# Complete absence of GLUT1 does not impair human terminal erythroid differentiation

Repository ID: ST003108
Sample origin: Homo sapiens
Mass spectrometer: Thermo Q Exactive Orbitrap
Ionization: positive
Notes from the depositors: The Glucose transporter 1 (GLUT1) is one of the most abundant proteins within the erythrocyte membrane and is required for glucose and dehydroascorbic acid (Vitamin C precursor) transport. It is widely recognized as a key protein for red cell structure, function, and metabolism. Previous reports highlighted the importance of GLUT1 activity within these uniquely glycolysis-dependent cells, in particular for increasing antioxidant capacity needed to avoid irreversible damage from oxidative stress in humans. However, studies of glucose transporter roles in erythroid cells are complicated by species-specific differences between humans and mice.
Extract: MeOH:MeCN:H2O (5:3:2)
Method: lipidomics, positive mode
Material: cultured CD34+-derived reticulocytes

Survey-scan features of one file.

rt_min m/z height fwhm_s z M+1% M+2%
0.22 239.1057 2.0e8 3 1 8 -
0.22 308.0907 9.1e6 7 - - -
0.22 130.0499 1.7e6 3 - - -
0.24 277.0617 6.1e7 3 1 8 9
0.24 202.1800 4.6e7 3 1 12 -
0.24 241.1543 2.1e7 5 - - -
0.24 256.8205 8.9e6 3 - - -
0.24 246.2062 8.7e6 5 - - -
0.24 398.9868 8.2e6 3 - - -
0.24 383.1156 7.5e6 3 - - -
0.24 254.8235 6.9e6 3 - - -
0.24 146.1174 6.7e6 5 - - -
0.24 191.0402 6.1e6 6 1 6 -
0.24 198.8620 5.9e6 3 - - -
0.24 400.9837 5.8e6 3 - - -
0.24 196.8650 5.8e6 3 - - -
0.24 456.9453 5.0e6 3 - - -
0.24 458.9423 4.7e6 3 - - -
0.24 244.0790 2.4e6 5 - - -
0.24 138.9063 2.4e6 3 - - -
0.24 302.1960 2.3e6 6 - - -
0.24 416.9577 2.0e6 5 - - -
0.24 472.9196 1.9e6 5 - - -
0.24 222.8885 1.8e6 6 - - -
0.24 280.8472 1.5e6 5 - - -
0.24 282.8443 9.9e5 5 - - -
0.24 338.8059 9.6e5 5 - - -
0.24 340.8027 9.3e5 5 - - -
0.24 177.0246 3.9e5 7 - - -
0.26 203.0525 2.4e7 5 1 7 -
0.26 219.0265 1.1e7 6 1 6 -
0.26 164.9300 9.3e6 13 - - -
0.26 220.9094 8.6e6 5 - - -
0.26 217.1046 5.7e6 6 - - -
0.26 222.9065 5.4e6 5 - - -
0.26 236.8834 5.2e6 5 - - -
0.26 261.1305 5.1e6 5 - - -
0.26 272.7944 3.8e6 3 - - -
0.26 238.8805 3.4e6 5 - - -
0.26 357.0022 3.1e6 5 - - -
0.26 420.8264 2.7e6 4 - - -
0.26 278.8680 2.6e6 5 - - -
0.26 442.8741 2.4e6 5 - - -
0.26 414.9607 2.4e6 5 - - -
0.26 305.1569 2.4e6 4 - - -
0.26 280.8651 2.4e6 5 - - -
0.26 436.8006 2.2e6 4 - - -
0.26 444.8711 2.0e6 5 - - -
0.26 474.9165 1.9e6 5 - - -
0.26 360.8710 1.7e6 4 - - -
0.26 302.9124 1.7e6 6 - - -
0.26 212.8389 1.6e6 5 - - -
0.26 214.8359 1.6e6 5 - - -
0.26 362.8680 1.6e6 4 - - -
0.26 434.8037 1.5e6 4 - - -
0.26 358.9992 1.4e6 6 - - -
0.26 296.8390 1.3e6 4 - - -
0.26 162.9508 1.3e6 5 - - -
0.26 378.8421 1.3e6 5 - - -
0.26 294.8419 1.3e6 4 - - -
0.26 304.9095 1.1e6 5 - - -
0.26 376.8450 1.1e6 5 - - -
0.26 207.0141 1.1e6 7 - - -
0.26 518.8037 1.1e6 5 - - -
0.26 238.8626 1.0e6 10 - - -
0.26 154.0586 9.1e5 6 - - -
0.26 480.9902 8.8e5 6 - - -
0.26 302.8291 8.7e5 7 - - -
0.26 224.9035 8.4e5 4 - - -
0.26 414.7352 7.6e5 5 - - -
0.26 356.7769 7.5e5 4 - - -
0.26 135.0029 6.8e5 7 - - -
0.26 224.8855 6.8e5 6 - - -
0.26 240.8776 6.6e5 6 - - -
0.26 482.9871 6.5e5 5 - - -
0.26 173.0784 6.2e5 5 - - -
0.26 446.8680 6.2e5 5 - - -
0.26 205.0682 6.1e5 5 - - -
0.26 164.0293 6.1e5 7 - - -
0.26 304.8260 5.8e5 7 - - -
0.26 372.9763 3.7e5 5 - - -
0.26 150.0138 3.3e5 7 - - -
0.28 299.0437 3.3e7 7 1 8 10
0.28 244.9539 2.2e7 7 1 4 33
0.28 315.0176 5.5e6 6 - - -
0.28 263.1365 2.8e6 5 - - -
0.28 384.9155 2.5e6 6 - - -
0.28 280.0919 1.9e6 5 - - -
0.28 458.8481 1.8e6 5 - - -
0.28 460.8450 1.7e6 5 - - -
0.28 423.0313 1.6e6 8 - - -
0.28 277.1046 1.6e6 5 - - -
0.28 400.8895 1.6e6 6 - - -
0.28 386.9124 1.5e6 6 - - -
0.28 214.1413 1.3e6 8 - - -
0.28 402.8864 1.2e6 5 - - -
0.28 252.8572 1.1e6 5 - - -
0.28 542.8484 1.0e6 5 - - -
0.28 321.1308 1.0e6 6 - - -
0.28 540.8513 9.8e5 5 - - -
0.28 526.8744 9.5e5 5 - - -
0.28 318.8865 9.5e5 6 - - -
0.28 524.8772 9.3e5 5 - - -
0.28 254.8545 9.2e5 5 - - -
0.28 136.0481 9.1e5 6 - - -
0.28 134.0189 9.0e5 7 - - -
0.28 233.0786 8.1e5 4 - - -
0.28 559.1246 7.6e5 7 - - -
0.28 320.8835 7.5e5 5 - - -
0.28 476.8190 7.1e5 5 - - -
0.28 474.8222 6.7e5 4 - - -
0.28 318.8030 4.8e5 6 - - -
0.28 562.9931 4.0e5 6 - - -
0.28 320.8002 3.8e5 6 - - -
0.28 240.8597 3.3e5 7 - - -
0.28 275.9387 3.2e5 5 - - -
0.28 160.0345 3.0e5 5 - - -
0.28 149.9928 2.8e5 6 - - -
0.30 260.9279 1.2e7 7 1 5 40
0.30 365.0729 9.5e6 6 1 10 -
0.30 408.9600 5.7e6 6 1 7 31
0.30 447.0759 5.7e6 6 1 14 -
0.30 490.9631 4.8e6 6 1 13 31
0.30 276.9018 3.8e6 6 - - -
0.30 424.9338 3.7e6 6 1 9 37
0.30 466.9188 2.8e6 6 - - -
0.30 225.0344 2.7e6 10 - - -
0.30 529.0792 2.7e6 6 - - -
0.30 381.0468 2.5e6 6 - - -
0.30 482.8927 2.4e6 5 - - -
0.30 468.9156 1.8e6 6 - - -
0.30 278.8992 1.7e6 6 - - -
0.30 326.9569 1.6e6 7 - - -
0.30 548.9219 1.5e6 5 - - -
0.30 484.8897 1.5e6 5 - - -
0.30 564.8958 1.4e6 5 - - -
0.30 298.0250 1.4e6 6 - - -
0.30 284.0092 1.4e6 6 - - -
0.30 342.9309 1.2e6 6 - - -
0.30 646.8985 1.1e6 4 - - -
0.30 505.0346 1.0e6 7 - - -
0.30 630.9246 9.8e5 4 - - -
0.30 550.9189 9.5e5 5 - - -
0.30 498.8666 9.2e5 5 - - -
0.30 574.9636 9.1e5 5 - - -
0.30 566.8930 9.0e5 5 - - -
0.30 707.1564 7.9e5 4 - - -
0.30 292.8757 7.8e5 5 - - -
0.30 439.0054 7.6e5 6 - - -
0.30 580.8697 7.2e5 5 - - -
0.30 500.8633 7.1e5 5 - - -
0.30 176.0406 7.0e5 6 - - -
0.30 521.0088 7.0e5 6 - - -
0.30 587.0376 7.0e5 5 - - -
0.30 622.8540 6.9e5 5 - - -
0.30 648.8960 6.3e5 4 - - -
0.30 355.0464 6.2e5 5 - - -
0.30 328.9538 6.0e5 6 - - -
0.30 669.0401 5.7e5 5 - - -
0.30 389.0403 5.6e5 5 - - -
0.30 582.8673 5.6e5 4 - - -
0.30 425.0281 5.4e5 8 - - -
0.30 246.8676 4.8e5 10 - - -
0.30 290.1449 4.8e5 6 - - -
0.30 344.9279 4.8e5 5 - - -
0.30 397.0207 4.7e5 5 - - -
0.30 558.8224 4.2e5 5 - - -
0.30 685.0142 3.8e5 5 - - -
0.30 664.8695 3.7e5 5 - - -
0.30 328.8704 3.6e5 5 - - -
0.30 268.1882 3.5e5 7 - - -
0.30 441.0026 3.4e5 5 - - -
0.30 320.8657 2.7e5 6 - - -
0.30 247.0162 2.5e5 5 - - -
0.30 660.9697 2.4e5 5 - - -
0.32 268.9982 7.8e7 6 1 7 1
0.32 284.9722 3.3e7 6 1 7 7
0.32 186.9953 3.0e7 6 1 5 1
0.32 433.0045 2.1e7 6 1 11 3
0.32 515.0077 1.4e7 5 1 14 -
0.32 448.9783 1.2e7 5 1 11 7
0.32 202.9692 1.1e7 6 1 4 7
0.32 351.0014 1.0e7 6 1 8 -
0.32 530.9816 7.9e6 5 1 14 8
0.32 366.9754 7.7e6 6 1 8 6
0.32 597.0105 6.3e6 5 1 14 -
0.32 300.9462 5.6e6 6 1 7 12
0.32 612.9844 3.8e6 5 1 17 -
0.32 506.9373 3.7e6 6 - - -
0.32 464.9525 3.4e6 5 - - -
0.32 679.0133 3.0e6 5 1 18 -
0.32 572.9662 2.9e6 6 - - -
0.32 546.9554 2.7e6 5 - - -
0.32 588.9401 2.5e6 5 - - -
0.32 218.9432 2.3e6 6 - - -
0.32 382.9492 2.1e6 5 - - -
0.32 694.9871 2.0e6 4 - - -
0.32 463.0498 1.9e6 5 - - -
0.32 611.0821 1.7e6 5 - - -
0.32 350.9179 1.7e6 6 - - -
0.32 654.9690 1.6e6 5 - - -
0.32 670.9428 1.6e6 5 - - -
0.32 761.0161 1.5e6 4 1 22 -
0.32 522.9111 1.5e6 5 - - -
0.32 508.9343 1.4e6 5 - - -
0.32 628.9582 1.2e6 4 - - -
0.32 440.9079 1.2e6 5 - - -
0.32 604.9139 1.1e6 5 - - -
0.32 545.0531 1.1e6 5 - - -
0.32 693.0847 1.1e6 5 - - -
0.32 776.9899 1.0e6 4 - - -
0.32 326.8734 9.9e5 7 - - -
0.32 590.9378 9.4e5 5 - - -
0.32 241.0083 9.1e5 8 - - -
0.32 273.1671 8.6e5 4 - - -
0.32 736.9716 8.6e5 5 - - -
0.32 686.9165 8.3e5 4 - - -
0.32 710.9610 8.2e5 4 - - -
0.32 342.8474 8.0e5 7 - - -
0.32 627.0559 7.8e5 5 - - -
0.32 843.0190 7.8e5 4 - - -
0.32 524.9078 6.5e5 5 - - -
0.32 146.0188 6.3e5 6 - - -
0.32 299.9832 6.1e5 5 - - -
0.32 316.9201 6.0e5 5 - - -
0.32 858.9931 5.9e5 4 - - -
0.32 442.9049 5.5e5 5 - - -
0.32 603.0115 5.3e5 5 - - -
0.32 466.9498 5.1e5 4 - - -
0.32 480.9265 4.8e5 4 - - -
0.32 562.9296 4.7e5 4 - - -
0.32 479.0240 4.5e5 5 - - -
0.32 313.9987 4.5e5 5 - - -
0.32 294.8733 4.2e5 5 - - -
0.32 358.8214 4.1e5 6 - - -
0.32 492.9419 3.9e5 5 - - -
0.32 344.8446 3.8e5 6 - - -
0.32 358.9048 3.3e5 5 - - -
0.32 262.8416 3.0e5 6 - - -
0.32 508.9161 2.9e5 5 - - -
0.32 231.6500 2.7e5 5 - - -
0.34 180.9038 3.6e6 11 - - -
0.34 136.9401 3.0e6 6 - - -
0.34 196.8778 1.3e6 10 - - -
0.34 366.8919 1.1e6 6 - - -
0.34 246.9332 9.7e5 9 - - -
0.34 292.9594 7.3e5 5 - - -
0.34 262.9068 6.3e5 11 - - -
0.34 226.9877 5.7e5 5 - - -
0.34 328.9361 5.2e5 6 - - -
0.34 138.9382 4.2e5 6 - - -
0.34 344.9102 4.0e5 5 - - -
0.34 354.8942 3.0e5 7 - - -
0.34 182.9021 2.9e5 9 - - -
0.34 204.9225 2.6e5 5 - - -
0.34 379.1306 2.1e5 6 - - -
0.34 200.0407 1.9e5 7 - - -
0.34 198.8759 1.7e5 5 - - -
0.36 142.9480 2.1e6 16 - - -
0.36 332.9122 5.5e5 10 - - -
0.36 191.0766 4.4e5 7 - - -
0.36 158.9220 3.5e5 10 - - -
0.36 348.8862 2.7e5 7 - - -
0.36 326.9043 2.7e5 9 - - -
0.36 406.9490 2.3e5 7 - - -
0.36 344.9843 2.3e5 39 - - -
0.36 551.9689 2.1e5 8 - - -
0.36 217.1429 2.0e5 6 - - -
0.38 310.9303 7.7e5 11 - - -
0.38 311.1850 5.8e5 4 - - -
0.38 333.1670 5.2e5 5 - - -
0.38 344.0588 5.1e5 10 - - -
0.38 485.3584 4.7e5 6 - - -
0.38 411.2965 3.1e5 11 - - -
0.38 362.9851 2.7e5 13 - - -
0.38 355.1490 2.7e5 4 - - -
0.38 247.0039 2.7e5 36 - - -
0.38 523.3143 2.6e5 5 - - -
0.38 507.3406 2.4e5 4 - - -
0.38 384.9668 2.3e5 9 - - -
0.38 206.0553 2.1e5 9 - - -
0.38 450.0183 2.0e5 11 - - -
0.38 348.0703 1.6e5 19 - - -
0.40 288.9484 9.2e5 17 - - -
0.40 184.0734 3.6e5 14 - - -
0.40 529.9861 3.0e5 11 - - -
0.40 295.1901 2.3e5 6 - - -
0.42 508.0030 3.9e5 35 - - -
0.42 428.0367 2.6e5 28 - - -
0.42 322.0771 2.5e5 20 - - -
0.42 147.1128 2.2e5 22 - - -
0.42 322.9928 1.7e5 31 - - -
0.45 353.0922 2.2e6 4 1 13 -
0.45 189.0862 1.7e6 4 - - -
0.45 271.0891 1.2e6 4 - - -
0.45 339.1543 9.3e5 6 1 20 -
0.45 369.0662 8.4e5 4 - - -
0.45 435.0954 6.7e5 4 - - -
0.45 517.0985 5.7e5 4 - - -
0.45 287.0631 3.8e5 4 - - -
0.45 451.0692 3.4e5 4 - - -
0.45 599.1012 3.2e5 4 - - -
0.45 355.1280 3.1e5 5 - - -
0.45 533.0724 2.4e5 4 - - -
0.45 230.1128 2.3e5 4 - - -
0.47 266.9665 8.0e5 36 - - -
0.51 287.2441 1.7e5 26 - - -
0.53 425.1359 4.6e5 5 - - -
0.53 445.2332 4.1e5 4 - - -
0.55 225.1485 9.0e5 5 - - -
0.55 154.1202 1.5e5 150 - - -
0.57 140.1046 1.7e5 148 - - -
0.62 599.3900 4.4e5 4 - - -
0.62 404.2196 3.2e5 4 - - -
0.62 434.7800 1.8e5 9 2 55 -
0.64 323.1591 1.6e7 5 1 19 2
0.64 339.1332 6.2e6 5 1 19 6
0.64 296.2219 4.6e6 5 1 18 -
0.64 405.1622 3.8e6 5 1 22 -
0.64 421.1360 1.7e6 4 1 20 -
0.64 487.1654 1.5e6 5 1 23 -
0.64 301.1772 1.2e6 4 1 18 -
0.64 317.1513 1.2e6 4 1 19 -
0.64 355.1070 7.1e5 4 - - -
0.64 503.1393 6.7e5 4 1 21 -
0.64 569.1684 4.5e5 4 1 25 -
0.64 381.1179 4.5e5 4 - - -
0.64 167.0702 3.7e5 4 - - -
0.64 443.1180 2.7e5 4 - - -
0.64 397.0918 2.7e5 4 - - -
0.64 585.1424 2.3e5 4 - - -
0.64 437.1104 2.2e5 4 - - -
0.64 651.1712 2.0e5 4 - - -
0.64 227.1277 1.5e5 4 - - -
0.66 384.2926 7.2e5 4 1 24 -
0.73 473.2643 1.2e7 5 1 29 5
0.73 453.1670 6.8e6 5 1 26 5
0.73 415.2111 3.9e6 5 1 27 -
0.73 437.1932 1.1e6 5 1 26 -
0.73 432.2378 8.9e5 4 1 25 -
0.73 460.2689 2.3e5 4 - - -
0.75 195.1015 3.2e5 5 - - -
0.75 344.2792 2.1e5 4 - - -
0.77 267.1224 9.8e6 5 1 15 2
0.77 435.2140 7.5e6 5 1 25 6
0.77 341.1956 4.9e6 5 1 19 -
0.77 419.2399 4.6e6 5 1 25 -
0.77 414.2846 3.6e6 5 1 24 -
0.77 285.1330 3.4e6 5 1 16 -
0.77 397.2581 3.1e6 5 1 24 3
0.77 323.1850 2.3e6 5 1 19 -
0.77 158.1652 1.1e6 49 1 10 -
0.77 455.3111 4.5e5 4 - - -
0.77 594.1599 3.9e5 4 - - -
0.77 259.1691 3.8e5 5 - - -
0.77 165.0510 3.5e5 77 - - -
0.77 379.2476 2.3e5 4 - - -
0.77 262.9819 1.8e5 50 - - -
0.77 501.2432 1.8e5 4 - - -
0.77 257.2335 1.5e5 32 - - -
0.79 315.1956 1.7e5 4 - - -
0.79 357.2785 1.5e5 6 - - -
0.81 384.7719 3.2e5 7 2 45 -
0.90 467.3958 2.6e5 5 1 28 -
0.92 420.3319 2.6e5 7 1 23 -
0.94 274.2740 9.9e5 5 1 17 -
0.94 768.5365 2.8e5 14 - - -
0.94 540.4373 2.2e5 4 - - -
0.96 200.2373 2.3e6 7 1 14 -
0.99 223.0637 1.9e5 8 - - -
1.03 225.1084 2.2e5 83 1 12 -
1.05 181.0284 3.0e5 87 1 7 -
1.07 214.2529 1.1e7 6 1 15 1
1.07 234.0522 1.8e5 48 - - -
1.12 230.2479 8.4e5 7 1 14 -
1.14 304.2997 1.3e7 5 1 23 2
1.22 400.2222 1.6e5 9 1 22 -
1.22 357.1470 1.5e5 5 - - -
1.25 378.2404 1.8e6 9 1 21 2
1.25 372.3108 6.7e5 4 - - -
1.25 262.2530 3.0e5 9 1 21 -
1.25 492.3896 2.8e5 5 - - -
1.27 448.3633 6.6e5 5 1 27 -
1.27 199.9991 4.2e5 133 - - -
1.27 489.3899 2.6e5 5 - - -
1.27 469.2928 1.8e5 5 - - -
1.27 453.3186 1.6e5 5 - - -
1.29 149.0234 7.9e5 10 - - -
1.29 279.1591 7.0e5 7 1 18 -
1.29 301.1411 6.6e5 7 1 17 -
1.29 288.2897 4.3e5 5 1 19 -
1.29 404.3371 4.2e5 5 - - -
1.29 445.3637 3.1e5 5 - - -
1.29 244.1394 3.1e5 132 - - -
1.29 219.2108 2.2e5 5 - - -
1.29 409.2925 2.0e5 5 - - -
1.29 317.1151 1.6e5 7 - - -
1.31 227.2230 1.5e6 50 1 13 -
1.31 184.0819 6.4e5 104 - - -
1.31 361.2737 2.9e5 5 - - -
